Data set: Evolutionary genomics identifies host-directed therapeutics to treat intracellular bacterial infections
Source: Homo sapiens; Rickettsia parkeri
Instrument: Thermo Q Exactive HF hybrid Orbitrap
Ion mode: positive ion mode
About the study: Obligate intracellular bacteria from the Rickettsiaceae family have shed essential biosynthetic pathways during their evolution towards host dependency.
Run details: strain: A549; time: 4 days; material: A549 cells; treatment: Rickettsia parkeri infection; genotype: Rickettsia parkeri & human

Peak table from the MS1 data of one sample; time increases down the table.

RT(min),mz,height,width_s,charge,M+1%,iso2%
1.07,257.0783,2.4e5,2,-,-,-
1.07,193.1585,2.4e5,2,-,-,-
1.08,166.1437,2.3e6,2,-,-,-
1.08,182.9757,1.1e6,5,-,-,-
1.08,115.0753,9.4e5,6,-,-,-
1.08,171.0989,7.6e5,3,-,-,-
1.08,214.1800,7.0e5,3,-,-,-
1.08,97.0648,6.2e5,9,-,-,-
1.08,243.1590,6.0e5,5,-,-,-
1.08,329.0048,5.8e5,17,-,-,-
1.08,403.1348,5.6e5,2,-,-,-
1.08,176.1104,5.5e5,3,-,-,-
1.08,442.3372,4.7e5,2,-,-,-
1.08,182.9977,4.4e5,10,-,-,-
1.08,308.2065,4.3e5,2,-,-,-
1.08,101.0597,4.3e5,7,-,-,-
1.08,171.9929,4.1e5,6,-,-,-
1.08,216.0945,3.1e5,5,-,-,-
1.08,225.1483,3.0e5,7,-,-,-
1.08,197.1172,2.9e5,8,-,-,-
1.08,207.1225,2.2e5,4,-,-,-
1.09,218.1386,1.9e6,2,-,-,-
1.09,384.2953,1.3e6,2,-,-,-
1.09,201.1121,9.7e5,2,-,-,-
1.09,202.1799,9.5e5,2,-,-,-
1.09,170.9850,6.7e5,13,-,-,-
1.09,139.9983,6.5e5,12,-,-,-
1.09,169.0681,5.8e5,2,-,-,-
1.10,123.0804,8.7e5,5,-,-,-
1.10,341.8927,8.4e5,2,-,-,-
1.10,266.1597,5.1e5,5,-,-,-
1.10,282.0785,4.2e5,2,-,-,-
1.10,239.1640,4.0e5,3,-,-,-
1.10,255.1225,3.5e5,3,-,-,-
1.10,165.0910,3.4e5,3,-,-,-
1.10,332.2066,3.1e5,2,-,-,-
1.10,274.2011,2.6e5,3,-,-,-
1.10,290.1960,2.4e5,4,-,-,-
1.10,369.3514,1.6e6,2,1,28,-
1.10,173.1647,1.4e6,2,-,-,-
